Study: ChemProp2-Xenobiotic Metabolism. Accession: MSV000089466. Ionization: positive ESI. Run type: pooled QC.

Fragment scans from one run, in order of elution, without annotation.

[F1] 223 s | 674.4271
74.0971(100), 80.9484(8), 105.8987(4), 147.1856(12), 183.1624(74), 185.1592(14), 285.9324(5), 303.3116(5), 303.3462(6), 567.9352(5), 594.9233(7)

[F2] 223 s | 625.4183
74.0971(100), 147.1852(9), 183.1625(24), 185.1592(40), 303.3411(5)

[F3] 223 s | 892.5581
74.0971(69), 147.1856(15), 183.1624(100), 185.1594(17), 220.2467(11), 240.2789(5), 292.2278(10), 294.2255(6), 401.2925(26), 403.2900(16)

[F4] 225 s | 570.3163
74.0971(86), 96.0790(16), 132.0552(100), 134.0521(27), 147.1854(5), 166.1538(4), 183.1622(13), 205.1450(13), 241.1214(6), 243.1172(6)

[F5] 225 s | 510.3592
74.0971(100), 147.1852(6), 183.1625(40), 219.8211(10), 325.8151(4)

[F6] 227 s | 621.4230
74.0971(100), 147.1855(10), 183.1624(50), 185.1593(11)

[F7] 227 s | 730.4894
74.0971(100), 147.1857(13), 183.1624(87), 185.1593(16), 292.2288(5)

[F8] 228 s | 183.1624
57.0706(8), 70.0658(5), 72.9377(6), 74.0971(100), 113.9640(20), 131.9746(12), 138.1280(4), 155.1182(5), 159.9697(6)

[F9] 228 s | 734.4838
74.0971(100), 147.1856(11), 183.1624(54), 184.1649(5), 185.1595(52), 219.7890(8)

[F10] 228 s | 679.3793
74.0971(62), 96.0785(9), 132.0552(100), 134.0519(15), 147.1852(4), 183.1625(24), 205.1440(18), 241.1200(17), 243.1171(8), 350.1875(9), 352.1821(11), 397.8758(4)

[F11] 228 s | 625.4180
74.0971(100), 147.1855(13), 183.1626(32), 185.1594(39), 303.3156(8)

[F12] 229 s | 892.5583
74.0971(68), 147.1857(13), 183.1624(100), 185.1594(9), 292.2296(8), 303.3098(7), 303.3451(10), 377.8267(5), 401.2926(27), 403.2910(10), 494.2517(5), 503.9570(5)

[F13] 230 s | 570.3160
54.9973(5), 74.0970(76), 96.0788(13), 124.1456(5), 130.9136(6), 132.0551(100), 134.0520(23), 135.8229(5), 183.1623(12), 205.1431(10), 241.1201(10)

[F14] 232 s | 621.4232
74.0971(100), 147.1858(10), 183.1624(53), 185.1593(12)

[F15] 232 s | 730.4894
74.0971(100), 147.1856(15), 183.1623(84), 185.1592(18), 292.2287(4)

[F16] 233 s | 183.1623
57.0706(9), 70.0659(5), 72.9378(5), 74.0971(100), 113.9640(23), 131.9744(13), 155.1180(6), 159.9695(6)

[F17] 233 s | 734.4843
74.0970(100), 147.1857(12), 183.1625(51), 185.1594(53)

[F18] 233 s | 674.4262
74.0971(100), 80.9487(6), 147.1859(17), 183.1621(83), 185.1596(15), 303.3330(8), 305.2096(6)

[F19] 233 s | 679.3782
74.0971(66), 96.0793(10), 132.0551(100), 134.0524(19), 183.1627(22), 185.1593(10), 205.1444(17), 220.9557(8), 241.1210(10), 314.8783(4), 350.1851(9), 352.1826(11), 358.3923(5), 543.8640(5)

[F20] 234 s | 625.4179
74.0970(100), 147.1852(8), 183.1625(20), 185.1593(31), 303.3425(8)

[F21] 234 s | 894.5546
64.9145(5), 74.0971(96), 119.0188(5), 147.1856(20), 183.1623(100), 185.1592(35), 294.2231(7), 303.3040(6), 303.3399(11), 401.2926(16), 403.2890(19), 662.7681(6)

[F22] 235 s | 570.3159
74.0971(71), 96.0788(10), 124.1072(5), 132.0553(100), 134.0521(19), 183.1618(15), 186.7777(6), 205.1439(9), 241.1217(7), 553.3452(6)

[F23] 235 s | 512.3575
74.0971(100), 183.1623(23), 185.1590(11)

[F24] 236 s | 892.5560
74.0970(50), 87.9673(5), 90.0825(5), 136.0856(7), 147.1853(12), 183.1623(100), 201.2321(5), 238.2836(6), 292.2270(12), 401.2932(18), 403.2885(12), 702.3644(5), 857.4675(5), 857.6879(5)

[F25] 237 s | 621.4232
74.0971(100), 147.1856(10), 183.1625(52), 185.1592(14)

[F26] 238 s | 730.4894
74.0971(100), 147.1858(13), 183.1624(93), 185.1594(19), 292.2283(4)

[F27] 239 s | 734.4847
74.0971(100), 147.1854(13), 183.1627(57), 185.1593(50), 294.2243(5), 709.7045(4)

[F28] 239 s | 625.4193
74.0971(100), 147.1863(11), 160.9773(4), 183.1629(24), 185.1596(32), 220.9528(12), 220.9750(4), 243.2172(5), 519.1658(4)

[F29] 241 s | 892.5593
74.0971(50), 89.9695(5), 147.1857(15), 183.1625(100), 185.1592(16), 217.7504(28), 254.8914(6), 268.8365(5), 303.3297(10), 401.2937(25), 403.2914(13)

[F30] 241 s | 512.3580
74.0971(100), 147.1854(10), 183.1620(24), 185.1593(9), 303.3393(5)

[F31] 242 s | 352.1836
74.0971(100), 88.9463(6), 96.0786(14), 112.0276(6), 132.0549(34), 134.0521(22), 181.2353(6), 323.7835(7), 334.4105(7)

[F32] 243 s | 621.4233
74.0971(100), 147.1856(10), 183.1624(51), 185.1593(12)

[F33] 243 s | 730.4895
74.0971(100), 147.1857(13), 183.1624(80), 185.1593(14)

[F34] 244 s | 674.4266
74.0971(100), 80.9483(6), 147.1858(14), 170.9594(6), 183.1622(75), 185.1583(9), 221.8922(15), 225.2581(5), 580.8380(6), 670.2821(6)

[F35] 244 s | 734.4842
74.0971(100), 147.1856(16), 183.1627(55), 185.1594(49), 294.2246(5)

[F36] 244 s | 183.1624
57.0706(9), 70.0658(5), 72.9379(5), 74.0971(100), 113.9641(25), 131.9744(15), 155.1183(6), 159.9689(6)

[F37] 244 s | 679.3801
74.0971(54), 96.0785(10), 132.0554(100), 134.0524(19), 183.1631(19), 185.1595(5), 205.1439(14), 220.0872(14), 241.1207(12), 243.1168(7), 350.1864(5), 352.1858(4)

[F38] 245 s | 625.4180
74.0971(100), 76.0682(4), 147.1860(9), 183.1623(25), 185.1593(43)

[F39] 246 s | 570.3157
74.0971(73), 96.0788(10), 132.0552(100), 134.0521(31), 183.1619(11), 205.1433(11), 217.7701(27), 241.1170(6), 300.9209(5), 303.3109(6)

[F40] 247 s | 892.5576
74.0972(68), 86.1181(6), 101.9521(7), 147.1858(16), 182.0787(7), 183.1623(100), 185.1597(22), 292.2274(11), 294.2259(8), 401.2947(30), 403.2896(14), 447.9018(7), 461.6620(6), 796.7737(7)

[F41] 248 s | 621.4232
74.0971(100), 147.1857(10), 183.1623(49), 185.1593(12), 621.4172(5)

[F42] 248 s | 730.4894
74.0971(100), 147.1857(13), 183.1624(83), 185.1596(15)

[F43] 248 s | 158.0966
72.0814(8), 78.9978(8), 97.0081(29), 102.0917(4), 106.9923(24), 113.0601(9), 125.0028(87), 148.0188(5), 158.0965(100)

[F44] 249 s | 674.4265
58.9942(5), 71.0096(6), 74.0971(100), 123.9529(6), 147.1858(14), 183.1625(85), 185.1595(17), 186.2190(6), 264.9616(5), 317.0737(6), 325.0648(6), 480.2183(7), 494.8276(7), 597.5157(7)

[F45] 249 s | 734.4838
74.0971(100), 147.1857(14), 183.1625(63), 185.1595(53), 294.2234(5)

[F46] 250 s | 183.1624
57.0706(9), 70.0658(5), 72.9379(6), 74.0971(100), 113.9641(24), 131.9745(14), 138.1280(4), 155.1180(5), 159.9693(6)

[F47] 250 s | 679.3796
74.0971(65), 96.0787(10), 132.0552(100), 134.0522(21), 183.1627(21), 185.1596(6), 205.1443(18), 219.9043(9), 241.1207(10), 243.1185(6), 303.3403(6), 350.1861(6), 352.1819(9), 544.7789(4)

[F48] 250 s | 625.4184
74.0971(100), 147.1854(11), 183.1624(26), 185.1591(36), 225.1664(4)

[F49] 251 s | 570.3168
74.0971(76), 96.0788(11), 119.0160(5), 132.0552(100), 134.0525(27), 138.1266(5), 183.1620(11), 205.1448(12), 217.7488(15), 217.7758(18), 289.1940(5), 413.3505(5)

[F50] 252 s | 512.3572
74.0971(100), 147.1859(6), 183.1624(24), 185.1594(9), 303.3248(4)

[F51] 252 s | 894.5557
74.0971(68), 104.1059(5), 147.1854(15), 153.9894(5), 183.1623(100), 185.1595(29), 294.2239(6), 401.2915(11), 403.2902(19), 413.2033(6)

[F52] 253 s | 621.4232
74.0971(100), 147.1856(9), 183.1623(50), 185.1593(12)

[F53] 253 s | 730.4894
74.0971(100), 147.1856(14), 183.1624(89), 185.1595(17), 292.2287(5)

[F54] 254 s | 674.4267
74.0971(100), 99.8585(6), 143.9516(6), 147.1858(12), 183.1625(78), 185.1605(11), 220.7513(12), 303.3304(6), 414.3742(7)

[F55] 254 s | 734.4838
74.0971(100), 147.1854(10), 183.1623(55), 185.1595(53)

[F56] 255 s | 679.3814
74.0971(62), 96.0787(11), 132.0552(100), 134.0522(15), 147.1852(7), 183.1620(17), 185.1598(7), 205.1445(13), 241.1213(12), 289.8481(4), 350.1862(6), 352.1834(5)

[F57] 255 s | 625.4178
74.0971(100), 147.1856(8), 183.1625(25), 185.1595(45), 608.8942(5)

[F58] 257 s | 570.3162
74.0971(75), 96.0788(11), 132.0553(100), 134.0520(21), 183.1618(14), 205.1420(10), 217.7608(35), 352.1897(5), 364.0759(5), 393.0752(6)

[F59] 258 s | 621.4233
74.0971(100), 147.1858(11), 183.1624(51), 185.1593(12)

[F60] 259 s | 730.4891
74.0971(100), 147.1858(15), 183.1624(83), 185.1594(18), 292.2286(4)

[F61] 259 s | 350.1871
74.0970(100), 96.0785(16), 131.0572(7), 132.0549(61), 147.1160(6), 153.0413(7), 300.0343(7)

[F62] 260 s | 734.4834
74.0971(100), 147.1856(12), 183.1624(55), 185.1593(53), 294.2241(6)

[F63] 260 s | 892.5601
73.0693(5), 74.0971(67), 147.1853(17), 162.1174(5), 183.1624(100), 185.1590(7), 205.1655(5), 292.2275(14), 313.7139(6), 401.2934(21), 403.2896(17)

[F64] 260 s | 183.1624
57.0706(9), 70.0657(5), 72.9377(5), 74.0971(100), 113.9640(22), 131.9745(14), 155.1181(6), 159.9690(8)

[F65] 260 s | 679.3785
74.0971(60), 96.0789(8), 132.0552(100), 134.0520(19), 183.1629(19), 185.1602(8), 205.1451(16), 241.1208(14), 243.1181(6), 352.1862(8), 553.1144(4)

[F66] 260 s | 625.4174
74.0971(100), 75.1003(4), 147.1852(6), 183.1623(25), 185.1595(39)

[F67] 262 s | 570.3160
74.0971(74), 88.9263(5), 96.0787(16), 132.0553(100), 134.0518(24), 183.1618(11), 205.1448(12), 217.7451(9), 217.7710(26), 303.3184(6), 533.5595(5)

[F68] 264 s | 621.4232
74.0971(100), 147.1858(11), 183.1624(55), 185.1593(15)

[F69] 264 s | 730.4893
74.0971(97), 147.1856(14), 183.1625(100), 185.1595(16), 292.2269(4)

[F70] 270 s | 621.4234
74.0971(100), 147.1858(10), 183.1625(49), 185.1596(12)

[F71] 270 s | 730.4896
74.0971(100), 147.1858(14), 183.1624(86), 185.1595(20), 292.2273(4)

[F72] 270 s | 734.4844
74.0971(100), 147.1855(11), 183.1623(51), 185.1596(44)

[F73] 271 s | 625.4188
74.0971(100), 142.9787(4), 147.1854(10), 183.1626(29), 185.1594(40)

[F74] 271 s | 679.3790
74.0971(51), 96.0001(6), 96.0787(10), 132.0553(100), 134.0521(10), 147.1853(6), 183.1623(16), 205.1451(15), 241.1205(9), 243.1194(7), 303.3399(8), 352.1803(10), 551.4423(7), 664.1511(6)

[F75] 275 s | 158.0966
72.0816(7), 78.9976(7), 97.0082(18), 102.0917(3), 106.9923(17), 113.0600(8), 125.0028(63), 148.0184(3), 158.0966(100)

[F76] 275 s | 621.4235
74.0971(100), 147.1854(10), 183.1625(50), 185.1597(12)

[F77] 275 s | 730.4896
74.0971(100), 147.1858(15), 183.1625(93), 185.1595(18), 292.2281(4)

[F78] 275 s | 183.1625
57.0706(10), 70.0659(5), 72.9378(5), 74.0971(100), 113.9640(25), 131.9745(14), 155.1182(6), 159.9694(6)

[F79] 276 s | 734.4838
74.0971(100), 147.1859(13), 183.1624(57), 185.1595(54)

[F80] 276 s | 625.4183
74.0971(100), 147.1856(9), 183.1623(27), 185.1591(37), 303.3426(6)

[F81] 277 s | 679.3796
74.0970(60), 96.0785(9), 132.0552(100), 134.0520(17), 176.8001(5), 183.1630(24), 185.1593(8), 205.1435(16), 241.1208(20), 243.1165(8), 339.1326(5), 350.1890(9), 352.1833(11), 354.1761(6)

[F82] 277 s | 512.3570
65.0772(4), 74.0971(100), 147.1864(6), 183.1622(28), 185.1602(6), 220.2395(13), 400.4195(4)

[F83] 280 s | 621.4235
74.0971(100), 147.1859(10), 183.1624(56), 185.1593(12)

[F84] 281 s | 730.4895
74.0971(100), 147.1855(14), 183.1624(88), 185.1592(17)

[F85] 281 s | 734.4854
74.0971(100), 147.1857(9), 183.1625(46), 185.1594(51)

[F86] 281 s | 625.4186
68.9196(5), 74.0971(100), 115.0678(5), 128.1262(5), 147.1855(10), 183.1628(27), 185.1592(37), 447.4812(6)

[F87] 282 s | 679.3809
74.0970(57), 83.0198(5), 96.0786(9), 132.0552(100), 134.0520(17), 183.1618(18), 205.1432(13), 241.1191(14), 350.1866(6), 352.1847(8)

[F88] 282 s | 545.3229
74.0971(39), 220.0409(6), 240.1384(4), 242.1177(61), 268.0637(4), 268.0968(100), 286.1076(35), 308.1278(5), 314.1387(19), 332.1845(4), 426.1929(10), 472.2319(28)

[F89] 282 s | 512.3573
74.0971(100), 89.0603(6), 147.1856(5), 183.1629(24), 185.1595(10), 353.3633(5), 357.8424(5), 430.5126(5)

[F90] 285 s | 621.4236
74.0971(100), 147.1859(11), 183.1623(58), 185.1592(15)

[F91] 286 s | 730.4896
74.0971(100), 147.1859(14), 183.1624(88), 185.1592(16)
